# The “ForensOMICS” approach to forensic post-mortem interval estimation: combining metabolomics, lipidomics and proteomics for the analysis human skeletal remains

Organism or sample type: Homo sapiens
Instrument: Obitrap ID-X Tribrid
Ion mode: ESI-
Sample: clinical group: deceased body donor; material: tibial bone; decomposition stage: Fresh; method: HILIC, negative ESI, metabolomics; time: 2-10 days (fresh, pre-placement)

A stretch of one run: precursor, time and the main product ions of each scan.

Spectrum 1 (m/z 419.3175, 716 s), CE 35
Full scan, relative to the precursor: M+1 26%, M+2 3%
++++ (> 50 %)	89.024; 357.282
+++ (20–50 %)	80.045; 106.076; 148.956; 197.972; 241.744; 271.812; 356.008

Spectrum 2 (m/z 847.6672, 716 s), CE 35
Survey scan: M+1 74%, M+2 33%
++++ (> 50 %)	670.568; 802.666
+++ (20–50 %)	134.118; 174.964; 183.819; 206.203; 228.818; 302.912; 374.176; 473.050; 628.520; 666.118
++ (5–20 %)	102.938; 105.935; 119.033; 121.072; 123.985

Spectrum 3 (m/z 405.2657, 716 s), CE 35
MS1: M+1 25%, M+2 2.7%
++++ (> 50 %)	332.268
++ (5–20 %)	314.257; 331.266; 360.263
+ (≤ 5 %)	81.995; 92.894; 141.949; 212.178; 236.000; 340.414

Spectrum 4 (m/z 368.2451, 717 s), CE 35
++++ (> 50 %)	296.097; 324.092
+++ (20–50 %)	68.989; 108.120

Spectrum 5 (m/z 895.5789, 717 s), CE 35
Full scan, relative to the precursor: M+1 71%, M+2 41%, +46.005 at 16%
++++ (> 50 %)	457.407; 849.573
+++ (20–50 %)	117.894; 136.095; 305.013; 434.336; 594.099

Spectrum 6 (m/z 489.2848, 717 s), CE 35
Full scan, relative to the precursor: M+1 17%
++++ (> 50 %)	112.985
+++ (20–50 %)	74.958; 105.962; 273.908; 283.108; 286.777; 327.150; 466.163; 471.237

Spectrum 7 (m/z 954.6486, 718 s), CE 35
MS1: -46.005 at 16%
++++ (> 50 %)	910.647
+++ (20–50 %)	502.140; 820.576
++ (5–20 %)	152.019

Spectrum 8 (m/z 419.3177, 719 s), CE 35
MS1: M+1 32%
++++ (> 50 %)	357.281
+++ (20–50 %)	89.024; 97.946; 182.046; 218.192

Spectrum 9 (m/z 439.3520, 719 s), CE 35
++++ (> 50 %)	173.406
++ (5–20 %)	69.058; 81.304; 88.775; 93.487; 94.465; 124.575; 166.923; 226.544; 271.591

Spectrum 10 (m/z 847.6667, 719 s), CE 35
++++ (> 50 %)	627.519; 669.567; 801.662
+++ (20–50 %)	118.995; 123.917; 160.857; 327.392; 340.242
++ (5–20 %)	94.027

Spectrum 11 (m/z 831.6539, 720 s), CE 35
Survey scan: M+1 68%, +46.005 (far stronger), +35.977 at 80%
++++ (> 50 %)	136.048; 190.951; 216.965; 224.269; 288.298; 538.930; 559.651; 610.905; 784.161
+++ (20–50 %)	94.963; 96.129; 107.044; 113.134

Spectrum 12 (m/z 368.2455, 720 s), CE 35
++++ (> 50 %)	138.924; 165.035; 197.892; 224.075; 226.013; 232.028; 262.942; 296.098; 324.092; 353.275

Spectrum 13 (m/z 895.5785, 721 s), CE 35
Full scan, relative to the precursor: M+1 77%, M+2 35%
++++ (> 50 %)	849.573
+++ (20–50 %)	280.779; 313.831; 381.952
++ (5–20 %)	97.053; 101.961; 104.033; 108.074; 123.921

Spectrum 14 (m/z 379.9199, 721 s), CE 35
++++ (> 50 %)	146.960; 174.955; 175.958
+++ (20–50 %)	136.162

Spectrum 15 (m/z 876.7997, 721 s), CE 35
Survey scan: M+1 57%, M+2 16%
++++ (> 50 %)	109.991; 113.990; 124.149; 127.859; 206.941; 315.168; 327.978; 538.358

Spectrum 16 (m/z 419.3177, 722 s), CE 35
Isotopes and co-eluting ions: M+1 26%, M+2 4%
++++ (> 50 %)	357.281
+++ (20–50 %)	74.942; 75.011; 79.026; 105.978; 207.853; 276.207; 285.103; 291.841; 378.773

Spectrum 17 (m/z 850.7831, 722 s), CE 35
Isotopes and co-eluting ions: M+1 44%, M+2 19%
++++ (> 50 %)	165.180; 172.064; 347.135; 457.269; 503.853; 549.975

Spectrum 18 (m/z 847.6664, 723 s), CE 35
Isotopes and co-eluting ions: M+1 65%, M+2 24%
++++ (> 50 %)	669.566
+++ (20–50 %)	193.100; 215.875; 237.762; 376.697; 627.518; 681.614; 716.719; 725.496; 741.611; 753.019; 801.664
++ (5–20 %)	98.911; 99.001; 107.913; 123.904; 225.129; 325.814

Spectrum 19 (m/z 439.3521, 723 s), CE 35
++++ (> 50 %)	166.923
+++ (20–50 %)	76.029; 94.917; 156.074; 156.899; 219.205; 226.986; 234.910; 397.309

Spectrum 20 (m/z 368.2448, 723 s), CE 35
++++ (> 50 %)	145.178; 224.075; 296.044; 324.090
+++ (20–50 %)	130.170; 156.998

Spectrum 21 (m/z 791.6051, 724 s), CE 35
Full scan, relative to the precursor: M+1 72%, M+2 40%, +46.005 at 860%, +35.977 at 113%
++++ (> 50 %)	655.549; 745.600
+++ (20–50 %)	129.010; 139.969; 141.824; 142.859; 150.030; 161.945; 280.895; 328.947
++ (5–20 %)	88.027; 88.997

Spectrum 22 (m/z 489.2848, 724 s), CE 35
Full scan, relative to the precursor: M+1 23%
++++ (> 50 %)	112.985
+++ (20–50 %)	85.917; 86.869; 93.066; 100.025; 102.065; 144.043; 164.925; 194.890; 255.148; 395.483

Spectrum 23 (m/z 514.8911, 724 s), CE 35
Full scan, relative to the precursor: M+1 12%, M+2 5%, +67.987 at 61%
++++ (> 50 %)	75.947; 146.125; 174.955; 204.262; 243.945; 336.971; 365.299; 374.093; 499.880

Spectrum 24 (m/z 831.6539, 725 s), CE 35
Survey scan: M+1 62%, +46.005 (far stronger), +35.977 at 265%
++++ (> 50 %)	112.985; 285.869
+++ (20–50 %)	91.964; 100.971; 123.960; 130.968; 146.908; 149.877; 211.183

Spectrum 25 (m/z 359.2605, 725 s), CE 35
++++ (> 50 %)	154.898; 164.927; 331.265
+++ (20–50 %)	80.901; 86.106; 99.097; 154.130; 235.871

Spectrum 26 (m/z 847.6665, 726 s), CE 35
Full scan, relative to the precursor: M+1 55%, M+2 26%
++++ (> 50 %)	627.520; 669.566; 801.660
+++ (20–50 %)	301.921; 695.819; 802.574
++ (5–20 %)	92.913; 120.881; 136.153; 159.193; 191.079; 343.418

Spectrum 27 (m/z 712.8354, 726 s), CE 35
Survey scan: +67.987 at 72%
++++ (> 50 %)	174.956; 304.915
+++ (20–50 %)	372.901; 440.890
++ (5–20 %)	123.944; 174.949; 176.884; 230.802; 424.931; 490.142; 527.655

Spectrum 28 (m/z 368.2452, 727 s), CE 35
++++ (> 50 %)	296.096; 324.092
+++ (20–50 %)	199.044

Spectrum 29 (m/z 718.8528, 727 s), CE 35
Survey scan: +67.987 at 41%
++++ (> 50 %)	174.956
+++ (20–50 %)	242.943; 310.931
++ (5–20 %)	116.996; 160.828; 203.965; 231.818; 439.230; 488.910

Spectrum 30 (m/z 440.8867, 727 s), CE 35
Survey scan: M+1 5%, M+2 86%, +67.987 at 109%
++++ (> 50 %)	174.955; 304.912
+++ (20–50 %)	146.960
++ (5–20 %)	97.121; 176.841; 316.677; 316.790
+ (≤ 5 %)	136.048; 137.989; 146.815; 267.733; 292.775

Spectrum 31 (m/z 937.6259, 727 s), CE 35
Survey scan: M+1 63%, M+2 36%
++++ (> 50 %)	892.623
++ (5–20 %)	179.787; 200.033; 244.908; 270.140; 284.826; 354.229; 379.700; 498.982; 509.759; 633.936; 760.525; 915.603
+ (≤ 5 %)	107.138

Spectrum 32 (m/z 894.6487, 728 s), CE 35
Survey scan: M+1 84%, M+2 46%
++++ (> 50 %)	119.049; 133.897; 249.738; 426.852; 441.468; 743.381; 743.816

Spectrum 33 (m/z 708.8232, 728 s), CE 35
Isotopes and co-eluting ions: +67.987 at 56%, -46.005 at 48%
++++ (> 50 %)	111.905; 159.836; 164.927; 174.956; 368.891; 423.108; 680.621
+++ (20–50 %)	110.140; 398.998

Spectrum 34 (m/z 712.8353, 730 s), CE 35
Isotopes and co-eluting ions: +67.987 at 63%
++++ (> 50 %)	174.956; 304.915
+++ (20–50 %)	123.977; 232.937; 280.885; 304.897; 339.156; 372.903; 440.889

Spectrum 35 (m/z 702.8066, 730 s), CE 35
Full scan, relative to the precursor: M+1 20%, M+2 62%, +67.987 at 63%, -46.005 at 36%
++++ (> 50 %)	174.956; 304.914
+++ (20–50 %)	87.948; 120.965; 123.905; 125.115; 294.884; 310.930; 393.043; 446.735; 661.902; 691.533; 697.894

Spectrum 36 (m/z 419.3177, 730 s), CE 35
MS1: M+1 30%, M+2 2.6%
++++ (> 50 %)	357.281
+++ (20–50 %)	82.018; 87.993; 89.024; 116.155; 148.956; 156.019; 165.014; 210.257; 318.855

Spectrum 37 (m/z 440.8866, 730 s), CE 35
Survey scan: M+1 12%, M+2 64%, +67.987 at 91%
++++ (> 50 %)	174.955; 304.912
+++ (20–50 %)	146.960
++ (5–20 %)	84.949; 110.966; 177.820; 286.770; 421.428
+ (≤ 5 %)	302.337

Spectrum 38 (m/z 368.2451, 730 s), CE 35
++++ (> 50 %)	324.092
+++ (20–50 %)	68.068; 123.958; 157.014; 199.044; 224.076; 256.254; 258.149; 296.097

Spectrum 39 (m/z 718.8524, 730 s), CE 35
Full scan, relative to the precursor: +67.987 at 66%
++++ (> 50 %)	174.956; 242.943
+++ (20–50 %)	310.930; 486.520; 707.229
++ (5–20 %)	352.867; 385.962; 400.021; 465.070; 544.287; 558.785; 573.223; 690.265

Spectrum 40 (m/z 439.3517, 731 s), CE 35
++++ (> 50 %)	166.923; 174.955
+++ (20–50 %)	91.927; 135.852; 143.092; 234.910; 249.124; 352.745
